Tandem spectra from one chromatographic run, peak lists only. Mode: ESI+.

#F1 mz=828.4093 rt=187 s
peakList <- data.frame(m_z = c(197.129, 238.108, 242.148, 243.157, 264.134, 328.137, 338.772, 341.211, 341.250, 373.133, 443.178, 488.199, 488.267, 488.759, 489.209, 537.492, 572.944, 587.267, 588.251, 606.978, 628.872, 681.375, 688.797, 707.721, 708.023, 708.983, 811.381, 828.405),
  height = c(10, 12, 19, 12, 9, 11, 10, 15, 10, 10, 10, 100, 12, 12, 28, 11, 10, 10, 11, 11, 11, 12, 10, 10, 12, 10, 11, 27))

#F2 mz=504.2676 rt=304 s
peakList <- data.frame(m_z = c(185.124, 219.134, 220.103, 235.123, 261.151, 268.106, 281.060, 283.136, 292.171, 308.125, 315.185, 337.259, 406.020, 406.244, 430.296, 451.223, 461.303, 462.281, 466.195, 468.254, 470.277, 484.671, 486.245, 486.296, 487.249, 488.248, 496.267, 504.267),
  height = c(10, 8, 8, 8, 7, 7, 8, 11, 10, 8, 11, 12, 9, 11, 9, 9, 9, 8, 7, 9, 8, 8, 11, 10, 11, 9, 10, 100))

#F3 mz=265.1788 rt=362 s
peakList <- data.frame(m_z = c(103.044, 105.031, 123.086, 128.062, 130.061, 131.083, 136.932, 145.052, 146.965, 148.088, 154.069, 159.069, 163.107, 166.066, 168.078, 170.107, 172.075, 180.104, 183.067, 184.073, 187.063, 194.088, 196.077, 197.089, 198.086, 210.091, 211.100, 224.105),
  height = c(8, 10, 10, 8, 8, 9, 9, 34, 10, 8, 15, 32, 9, 8, 8, 9, 17, 8, 29, 13, 9, 7, 28, 9, 16, 100, 34, 16))

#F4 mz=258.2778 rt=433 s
peakList <- data.frame(m_z = c(50.041, 71.059, 82.069, 105.027, 105.064, 133.059, 136.927, 137.060, 145.062, 146.055, 146.075, 147.066, 153.066, 157.056, 160.087, 162.053, 162.942, 169.040, 173.085, 174.999, 175.061, 184.097, 186.090, 188.069, 189.077, 199.076, 199.112, 242.108),
  height = c(12, 14, 15, 15, 18, 16, 24, 10, 10, 11, 13, 52, 11, 10, 13, 16, 12, 10, 10, 9, 100, 11, 10, 28, 26, 11, 13, 12))

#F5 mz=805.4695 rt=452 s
peakList <- data.frame(m_z = c(153.132, 177.006, 184.071, 184.105, 185.034, 185.072, 245.199, 265.251, 301.137, 305.093, 373.244, 379.159, 381.270, 420.913, 425.034, 432.087, 448.330, 495.363, 496.328, 526.155, 527.317, 528.323, 549.300, 583.232, 595.130, 619.505, 651.244, 749.247),
  height = c(6, 5, 33, 9, 7, 13, 5, 5, 8, 5, 6, 10, 8, 6, 5, 7, 5, 5, 6, 6, 100, 50, 10, 6, 5, 5, 6, 7))

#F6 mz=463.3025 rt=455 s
peakList <- data.frame(m_z = c(94.063, 111.038, 121.061, 122.069, 137.132, 148.977, 164.919, 165.088, 165.117, 203.059, 215.084, 224.142, 227.100, 238.147, 240.041, 242.140, 258.280, 263.201, 279.101, 289.128, 301.141, 337.164, 346.288, 347.224, 389.109, 417.373, 420.294, 463.304),
  height = c(14, 17, 14, 18, 19, 16, 19, 12, 19, 12, 16, 17, 12, 14, 22, 12, 12, 13, 15, 14, 13, 20, 13, 12, 16, 14, 13, 100))

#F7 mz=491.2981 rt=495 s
peakList <- data.frame(m_z = c(98.915, 100.087, 111.115, 153.081, 155.032, 167.081, 178.114, 184.848, 185.005, 207.061, 207.124, 212.013, 241.036, 242.272, 243.174, 264.259, 270.284, 275.934, 293.304, 295.200, 305.242, 318.149, 327.183, 347.190, 349.248, 363.292, 413.328, 491.295),
  height = c(28, 21, 19, 21, 18, 18, 18, 17, 20, 21, 18, 20, 21, 23, 18, 19, 18, 21, 29, 23, 25, 18, 20, 21, 24, 20, 41, 100))

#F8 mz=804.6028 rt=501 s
peakList <- data.frame(m_z = c(87.041, 91.061, 102.090, 127.144, 133.084, 138.049, 142.950, 171.127, 184.071, 184.112, 197.230, 202.033, 221.143, 299.086, 339.168, 341.937, 363.149, 367.191, 373.326, 391.281, 477.101, 488.369, 488.790, 585.161, 599.140, 620.604, 663.365, 787.581),
  height = c(7, 7, 7, 8, 18, 7, 8, 7, 100, 8, 7, 9, 10, 9, 7, 8, 11, 8, 8, 7, 9, 7, 7, 8, 7, 9, 8, 7))

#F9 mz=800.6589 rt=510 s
peakList <- data.frame(m_z = c(136.124, 142.942, 164.917, 184.004, 184.073, 185.074, 209.117, 239.758, 261.196, 264.265, 265.270, 282.282, 305.250, 313.009, 335.218, 378.304, 389.254, 397.379, 433.337, 465.265, 471.203, 477.320, 486.187, 590.594, 602.580, 620.597, 621.600, 659.612),
  height = c(11, 11, 10, 10, 100, 14, 10, 12, 11, 41, 21, 12, 11, 10, 14, 10, 10, 10, 10, 9, 11, 11, 11, 15, 17, 17, 13, 11))

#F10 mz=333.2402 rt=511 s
peakList <- data.frame(m_z = c(104.102, 105.033, 107.083, 109.100, 114.089, 119.083, 123.115, 124.081, 134.084, 135.078, 136.105, 149.094, 150.093, 151.147, 152.104, 162.053, 167.853, 173.012, 195.088, 203.150, 215.168, 224.129, 225.138, 263.014, 272.207, 279.051, 288.173, 331.266),
  height = c(11, 10, 9, 13, 11, 12, 9, 10, 16, 10, 10, 10, 10, 10, 9, 10, 13, 10, 25, 11, 10, 100, 15, 11, 11, 10, 13, 9))

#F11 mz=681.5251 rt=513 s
peakList <- data.frame(m_z = c(109.102, 116.958, 164.084, 168.067, 258.827, 265.175, 305.245, 322.251, 323.154, 343.255, 347.252, 349.234, 349.268, 349.327, 350.271, 351.135, 351.251, 352.251, 353.264, 354.272, 355.168, 355.268, 359.250, 361.269, 365.246, 405.391, 428.266, 545.461),
  height = c(12, 10, 10, 10, 10, 10, 16, 11, 9, 13, 9, 12, 26, 9, 9, 9, 100, 28, 70, 19, 10, 13, 11, 10, 9, 10, 9, 9))

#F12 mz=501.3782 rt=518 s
peakList <- data.frame(m_z = c(82.064, 118.079, 149.060, 161.005, 164.933, 178.074, 184.074, 184.098, 203.065, 204.058, 204.083, 219.117, 221.072, 286.950, 303.215, 313.276, 342.272, 345.324, 351.233, 363.289, 370.206, 391.234, 391.352, 411.107, 446.096, 459.334, 460.186, 501.378),
  height = c(12, 11, 11, 11, 10, 13, 9, 9, 10, 9, 9, 12, 9, 8, 10, 9, 8, 11, 8, 8, 10, 12, 10, 10, 9, 12, 12, 100))

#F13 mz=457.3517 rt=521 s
peakList <- data.frame(m_z = c(91.052, 102.072, 107.093, 142.076, 148.093, 157.089, 157.144, 161.140, 181.100, 188.139, 189.168, 190.938, 195.039, 217.156, 221.075, 249.184, 261.051, 289.156, 312.260, 315.306, 328.170, 339.277, 414.188, 415.313, 417.325, 445.022, 454.498, 457.350),
  height = c(11, 17, 17, 14, 14, 13, 17, 17, 11, 13, 15, 14, 13, 11, 17, 10, 14, 15, 16, 12, 13, 10, 12, 11, 11, 14, 11, 100))

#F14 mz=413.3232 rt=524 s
peakList <- data.frame(m_z = c(77.035, 93.065, 96.087, 123.114, 124.994, 143.080, 153.054, 161.092, 167.143, 184.079, 186.074, 202.040, 207.090, 213.088, 216.029, 219.210, 240.022, 241.045, 295.182, 319.303, 349.167, 359.255, 363.330, 365.310, 369.238, 374.216, 395.170, 413.322),
  height = c(11, 9, 9, 8, 8, 10, 17, 8, 7, 15, 8, 10, 8, 7, 8, 11, 7, 9, 11, 7, 8, 7, 8, 7, 7, 9, 8, 100))

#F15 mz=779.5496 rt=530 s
peakList <- data.frame(m_z = c(107.048, 211.129, 251.111, 274.033, 286.320, 309.911, 321.246, 335.247, 358.896, 375.295, 381.166, 390.271, 417.329, 421.257, 423.222, 427.280, 441.301, 445.365, 458.180, 472.994, 482.517, 538.558, 568.230, 590.989, 642.379, 663.436, 694.485, 779.553),
  height = c(12, 12, 13, 14, 14, 26, 12, 14, 11, 11, 12, 11, 14, 11, 12, 13, 12, 13, 13, 14, 13, 11, 12, 13, 12, 12, 15, 100))

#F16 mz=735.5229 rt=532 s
peakList <- data.frame(m_z = c(91.905, 99.113, 164.010, 164.924, 168.016, 181.049, 184.072, 202.035, 263.262, 297.157, 319.218, 326.321, 329.182, 337.216, 353.255, 355.253, 357.282, 375.288, 376.323, 379.899, 381.198, 391.288, 481.269, 591.531, 594.352, 608.979, 700.659, 735.522),
  height = c(12, 13, 13, 12, 14, 13, 79, 13, 14, 14, 14, 13, 11, 13, 13, 13, 12, 11, 12, 13, 12, 18, 12, 14, 15, 13, 13, 100))

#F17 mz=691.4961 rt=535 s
peakList <- data.frame(m_z = c(142.942, 150.107, 171.132, 184.072, 219.172, 228.805, 249.143, 266.182, 278.115, 303.239, 307.262, 327.212, 345.134, 346.273, 362.282, 363.091, 366.135, 375.279, 377.276, 390.341, 391.277, 406.330, 407.346, 468.266, 552.489, 646.333, 689.558, 691.495),
  height = c(9, 9, 7, 33, 7, 9, 9, 8, 7, 9, 8, 9, 9, 9, 8, 9, 9, 11, 9, 8, 14, 11, 9, 7, 9, 9, 14, 100))

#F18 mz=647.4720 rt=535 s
peakList <- data.frame(m_z = c(133.084, 175.157, 201.126, 248.923, 258.012, 264.275, 289.130, 301.155, 321.195, 321.238, 323.215, 323.243, 328.194, 329.246, 333.200, 338.230, 341.323, 348.289, 349.268, 361.273, 367.243, 369.265, 378.284, 389.295, 394.266, 559.374, 592.457, 647.467),
  height = c(13, 12, 15, 17, 13, 21, 14, 12, 12, 13, 14, 12, 18, 13, 12, 13, 15, 13, 17, 15, 13, 13, 14, 16, 12, 13, 13, 100))

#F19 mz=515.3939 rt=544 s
peakList <- data.frame(m_z = c(88.073, 99.072, 101.068, 135.096, 135.119, 154.094, 189.165, 200.861, 202.119, 207.095, 209.112, 220.109, 225.038, 241.240, 247.095, 248.126, 257.246, 275.170, 293.062, 303.177, 329.207, 383.378, 419.496, 457.305, 467.325, 512.395, 512.521, 515.390),
  height = c(16, 16, 16, 13, 16, 15, 13, 12, 22, 16, 12, 16, 14, 14, 12, 12, 13, 14, 14, 13, 12, 15, 12, 19, 13, 16, 13, 100))

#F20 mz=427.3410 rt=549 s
peakList <- data.frame(m_z = c(83.083, 95.084, 120.076, 121.098, 124.039, 124.085, 124.995, 125.059, 166.130, 173.130, 192.014, 194.117, 195.047, 201.211, 203.196, 209.129, 222.111, 229.245, 235.209, 241.120, 257.138, 260.172, 324.322, 325.337, 368.388, 377.319, 425.206, 427.340),
  height = c(13, 21, 11, 15, 12, 11, 14, 12, 11, 12, 11, 13, 12, 15, 19, 14, 12, 13, 12, 13, 13, 13, 16, 25, 12, 12, 12, 100))

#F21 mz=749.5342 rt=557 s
peakList <- data.frame(m_z = c(95.083, 104.105, 139.146, 165.132, 179.182, 184.074, 239.232, 261.218, 309.180, 329.258, 339.289, 361.265, 381.306, 397.225, 433.324, 447.339, 464.357, 529.755, 575.536, 577.521, 578.520, 579.528, 579.600, 604.545, 605.543, 607.489, 628.634, 630.621),
  height = c(16, 19, 15, 16, 17, 86, 31, 17, 16, 18, 17, 17, 18, 16, 16, 18, 15, 25, 15, 100, 24, 16, 15, 21, 24, 15, 17, 16))

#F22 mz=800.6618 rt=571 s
peakList <- data.frame(m_z = c(81.066, 104.106, 150.103, 159.026, 161.010, 184.072, 185.074, 204.087, 248.248, 252.265, 264.268, 264.305, 265.271, 293.301, 311.288, 333.230, 356.345, 419.311, 522.599, 590.590, 602.587, 603.592, 604.604, 620.593, 621.615, 660.658, 782.642, 782.815),
  height = c(8, 7, 6, 7, 8, 100, 11, 9, 8, 7, 43, 8, 8, 7, 7, 7, 10, 9, 7, 12, 35, 30, 13, 16, 12, 8, 9, 7))

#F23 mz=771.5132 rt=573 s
peakList <- data.frame(m_z = c(125.137, 184.074, 195.002, 198.073, 229.178, 243.177, 247.067, 256.109, 269.233, 275.199, 289.142, 321.224, 337.350, 403.315, 405.309, 414.276, 415.154, 419.308, 419.353, 435.266, 444.190, 445.364, 473.360, 577.514, 578.512, 599.509, 659.621, 699.275),
  height = c(11, 30, 100, 11, 11, 13, 11, 11, 11, 12, 12, 17, 12, 15, 14, 13, 14, 17, 12, 11, 11, 14, 12, 13, 15, 16, 11, 11))

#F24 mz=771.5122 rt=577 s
peakList <- data.frame(m_z = c(87.992, 133.064, 164.005, 184.073, 195.002, 196.998, 233.177, 249.209, 257.087, 282.171, 285.114, 287.094, 358.129, 385.288, 395.053, 406.311, 409.287, 418.345, 429.156, 494.566, 516.941, 525.067, 575.506, 577.521, 579.529, 599.492, 615.483, 771.514),
  height = c(13, 13, 13, 82, 100, 13, 14, 19, 14, 15, 13, 14, 13, 14, 12, 20, 12, 13, 14, 15, 22, 13, 15, 37, 14, 13, 13, 16))

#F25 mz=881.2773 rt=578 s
peakList <- data.frame(m_z = c(128.141, 162.078, 172.112, 272.308, 319.225, 335.112, 347.262, 351.180, 414.795, 431.097, 431.530, 471.106, 471.317, 472.108, 472.223, 472.406, 473.103, 473.348, 474.107, 475.096, 476.083, 476.328, 510.566, 518.492, 527.307, 564.374, 630.708, 763.488),
  height = c(4, 4, 6, 3, 3, 4, 3, 4, 4, 3, 5, 100, 4, 26, 4, 4, 49, 4, 18, 4, 4, 4, 4, 3, 4, 3, 3, 3))

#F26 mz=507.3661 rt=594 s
peakList <- data.frame(m_z = c(86.094, 92.903, 95.080, 101.070, 136.101, 160.151, 170.091, 170.992, 180.149, 196.104, 203.181, 211.204, 233.183, 240.109, 254.282, 270.314, 293.205, 324.356, 332.267, 363.304, 365.300, 370.317, 371.193, 461.346, 492.549, 494.789, 504.511, 505.398),
  height = c(43, 48, 59, 74, 33, 36, 34, 33, 34, 33, 37, 31, 32, 35, 86, 56, 34, 36, 37, 41, 32, 31, 43, 31, 100, 41, 56, 50))

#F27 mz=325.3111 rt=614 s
peakList <- data.frame(m_z = c(83.079, 91.051, 97.097, 99.074, 109.096, 125.072, 128.981, 151.144, 157.064, 158.052, 159.116, 165.129, 188.144, 190.038, 191.045, 200.233, 221.995, 223.214, 225.190, 252.167, 255.213, 264.266, 266.288, 267.286, 273.191, 284.293, 285.298, 298.223),
  height = c(17, 8, 7, 9, 12, 8, 8, 10, 9, 9, 10, 8, 8, 10, 9, 7, 8, 9, 10, 9, 7, 9, 15, 11, 9, 100, 21, 10))

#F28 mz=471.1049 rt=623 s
peakList <- data.frame(m_z = c(56.936, 93.064, 101.066, 115.072, 116.051, 117.054, 118.046, 135.043, 166.053, 172.114, 173.116, 174.113, 189.102, 190.137, 207.121, 255.254, 268.265, 270.244, 271.256, 281.286, 286.038, 286.292, 288.253, 299.168, 318.795, 326.310, 469.385, 471.104),
  height = c(11, 11, 10, 11, 55, 12, 12, 10, 10, 100, 10, 10, 10, 10, 10, 18, 11, 27, 12, 11, 14, 11, 10, 10, 9, 10, 78, 29))

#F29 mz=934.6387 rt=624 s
peakList <- data.frame(m_z = c(219.177, 415.173, 471.237, 472.242, 527.299, 528.303, 529.293, 563.229, 564.222, 581.241, 582.244, 583.359, 619.289, 637.299, 638.304, 639.420, 675.354, 676.358, 693.363, 694.367, 695.360, 731.425, 732.418, 733.434, 749.421, 750.426, 805.489, 934.635),
  height = c(23, 48, 41, 20, 100, 26, 18, 23, 28, 40, 34, 23, 21, 68, 41, 30, 40, 23, 96, 44, 24, 24, 36, 15, 52, 54, 15, 15))

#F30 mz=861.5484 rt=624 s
peakList <- data.frame(m_z = c(83.047, 163.106, 267.123, 323.178, 394.175, 414.082, 415.176, 416.177, 471.239, 472.242, 527.300, 528.308, 563.231, 564.223, 581.240, 582.249, 583.268, 583.359, 619.297, 637.303, 638.306, 675.355, 676.355, 693.363, 731.411, 749.427, 858.536, 861.560),
  height = c(10, 9, 17, 10, 9, 9, 100, 18, 86, 29, 71, 40, 23, 14, 49, 20, 13, 10, 18, 26, 14, 20, 9, 11, 27, 8, 11, 11))

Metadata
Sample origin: Pseudomonas aeruginosa
MS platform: maXis
Study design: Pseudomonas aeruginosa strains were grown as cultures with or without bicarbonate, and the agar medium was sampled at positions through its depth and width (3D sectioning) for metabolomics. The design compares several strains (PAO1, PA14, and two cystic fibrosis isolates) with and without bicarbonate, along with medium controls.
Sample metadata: treatment: bicarbonate; strain: PA14
Data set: Bicarbonate and Pseudomonas 3D
